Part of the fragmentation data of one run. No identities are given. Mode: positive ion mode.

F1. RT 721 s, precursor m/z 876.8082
876.7974  1.00
577.5169  0.49
603.5319  0.29
579.5280  0.04
575.5045  0.03
576.5040  0.02
602.5229  0.02
859.7689  0.02
578.5212  0.02

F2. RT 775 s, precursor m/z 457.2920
397.2881  1.00
88.1148  0.38
263.0101  0.22
440.2675  0.20
378.9283  0.18
173.0449  0.16
372.1624  0.13
345.9453  0.12
102.1296  0.12
396.9247  0.12
423.2335  0.10
416.2757  0.08
413.0144  0.08
285.1700  0.08

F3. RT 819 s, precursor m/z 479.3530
88.1133  1.00
89.1156  0.28

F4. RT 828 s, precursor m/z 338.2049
88.1139  1.00
255.1394  0.62
296.1981  0.44
277.9574  0.43
84.0822  0.36
237.1284  0.36
254.1862  0.32
102.1291  0.21
167.0817  0.19
209.1276  0.14
280.0948  0.14
153.0307  0.13
195.0764  0.13
104.9949  0.13

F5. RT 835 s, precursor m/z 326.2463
88.1134  1.00
326.2455  0.77
309.2273  0.13
265.9928  0.11
265.9565  0.10
309.1512  0.06
102.1284  0.05
266.1487  0.05
89.1169  0.05
225.1576  0.04
243.1745  0.04
225.1181  0.04
107.9674  0.04
242.1838  0.04

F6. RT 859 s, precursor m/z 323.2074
262.9815  1.00
323.2107  0.53
104.9931  0.20
98.9763  0.10
240.1699  0.09
263.0882  0.09
222.1242  0.09
159.0340  0.08
304.8938  0.05
158.9700  0.05
180.0759  0.05
88.1133  0.04
159.0674  0.04
240.2029  0.03

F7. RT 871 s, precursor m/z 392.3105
149.0235  1.00
150.0269  0.50
167.0342  0.12
280.1630  0.07
168.0374  0.06
279.1588  0.04
71.0876  0.03
113.1337  0.02
57.0731  0.02
262.1516  0.02

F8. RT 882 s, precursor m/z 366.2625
279.0933  1.00
88.1133  0.61
366.2584  0.18
201.0461  0.11
331.2525  0.03
223.1062  0.03

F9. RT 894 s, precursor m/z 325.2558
88.1132  1.00
325.2592  0.81
238.1553  0.16
242.1867  0.14
223.1062  0.11
264.9884  0.10
224.1427  0.08
208.1687  0.08
84.0830  0.07
196.1451  0.05
127.0865  0.04
266.1549  0.04
196.1117  0.04
220.9677  0.04

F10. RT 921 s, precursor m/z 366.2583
279.0930  1.00
88.1135  0.61
366.2604  0.20
201.0471  0.10
331.2487  0.04
223.1091  0.03
282.1833  0.02

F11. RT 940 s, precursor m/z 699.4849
699.4919  1.00
601.5156  0.28
579.5347  0.18
447.2579  0.01

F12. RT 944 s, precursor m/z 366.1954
279.0932  1.00
88.1135  0.39
366.2001  0.32
201.0462  0.14
314.9290  0.05
324.2016  0.05
283.1337  0.04
223.1095  0.04
263.0185  0.04
331.9625  0.03
280.9659  0.03
296.9048  0.03
305.9884  0.03
325.1491  0.02

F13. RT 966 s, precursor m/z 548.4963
475.4158  1.00
548.5040  0.90
419.3512  0.86
149.0597  0.40
167.0703  0.20
107.0509  0.18
531.4753  0.13
489.2486  0.06
163.1126  0.05
102.1286  0.04
88.1133  0.03
317.1051  0.03
219.1759  0.03
205.1230  0.03

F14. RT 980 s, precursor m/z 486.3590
88.1138  1.00
269.1122  0.17
102.1288  0.11
354.0889  0.10
59.0628  0.07
399.2428  0.03

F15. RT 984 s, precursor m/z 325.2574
88.1131  1.00
325.2603  0.73
238.1562  0.16
242.1878  0.15
264.9890  0.14
223.1073  0.09
283.1735  0.08
208.1694  0.07
224.1370  0.06
84.0824  0.06
242.1558  0.05
127.0868  0.05
196.1438  0.05
181.0615  0.04

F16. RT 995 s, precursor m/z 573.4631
573.4617  1.00
59.0631  0.20
413.2642  0.03
453.1858  0.03
88.1144  0.03
556.4147  0.02
513.1823  0.02
455.2195  0.02

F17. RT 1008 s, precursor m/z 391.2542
149.0237  1.00
167.0339  0.12
279.1590  0.07
71.0876  0.03
113.1329  0.02
121.0289  0.02

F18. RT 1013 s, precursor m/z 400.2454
88.1133  1.00
400.2469  0.50
339.9655  0.06
220.9167  0.04
383.2834  0.03
74.0978  0.03
227.0211  0.03
271.1503  0.03
279.9323  0.03
102.1294  0.03
235.9421  0.02
315.1870  0.02
338.9666  0.02

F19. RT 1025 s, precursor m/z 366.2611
279.0934  1.00
88.1135  0.60
366.2602  0.19
201.0464  0.11
331.2516  0.04
223.1076  0.04

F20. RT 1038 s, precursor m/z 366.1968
279.0936  1.00
88.1130  0.41
366.1966  0.28
201.0462  0.13
263.0141  0.04
223.1094  0.03
181.0585  0.02

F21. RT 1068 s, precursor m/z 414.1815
88.1137  1.00
414.1813  0.26
102.1273  0.13
378.9181  0.08
302.1432  0.06
301.1350  0.04
329.0164  0.02

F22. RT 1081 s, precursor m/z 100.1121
100.1143  1.00
55.0584  0.93
83.0878  0.87
53.0435  0.07
55.0784  0.02

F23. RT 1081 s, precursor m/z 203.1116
82.9985  1.00
143.0524  0.71
101.0083  0.58
203.1105  0.53
143.0203  0.29
142.9354  0.08
161.0648  0.06
128.9458  0.04
168.0793  0.02
161.9765  0.02

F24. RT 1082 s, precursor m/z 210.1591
210.1577  1.00
126.0656  0.41
168.1104  0.28
151.0422  0.17
193.1321  0.07
168.9844  0.06
87.0520  0.05
168.1284  0.04
59.0645  0.03
109.0369  0.02

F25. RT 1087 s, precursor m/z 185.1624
185.1637  1.00
126.0918  0.47
84.0827  0.46
143.0821  0.26
108.0808  0.24
143.0426  0.20
143.1195  0.16
167.1086  0.15
84.0017  0.14
101.1113  0.13
84.0464  0.12
58.0684  0.12
168.1087  0.12
81.0407  0.10

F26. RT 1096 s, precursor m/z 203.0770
82.9990  1.00
143.0552  0.81
101.0092  0.71
143.0192  0.19
203.0777  0.17
119.0204  0.04
101.9499  0.04
128.9553  0.04
173.1065  0.03
143.0338  0.03
162.0081  0.03
111.0049  0.03

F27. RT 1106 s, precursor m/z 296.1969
296.2003  1.00
149.0237  0.48
279.1555  0.28
184.0156  0.18
254.1494  0.16
213.1219  0.14
212.1342  0.13
279.1848  0.11
205.0854  0.10
84.0801  0.10
166.0064  0.09
254.1904  0.09
240.0779  0.08
153.0672  0.08

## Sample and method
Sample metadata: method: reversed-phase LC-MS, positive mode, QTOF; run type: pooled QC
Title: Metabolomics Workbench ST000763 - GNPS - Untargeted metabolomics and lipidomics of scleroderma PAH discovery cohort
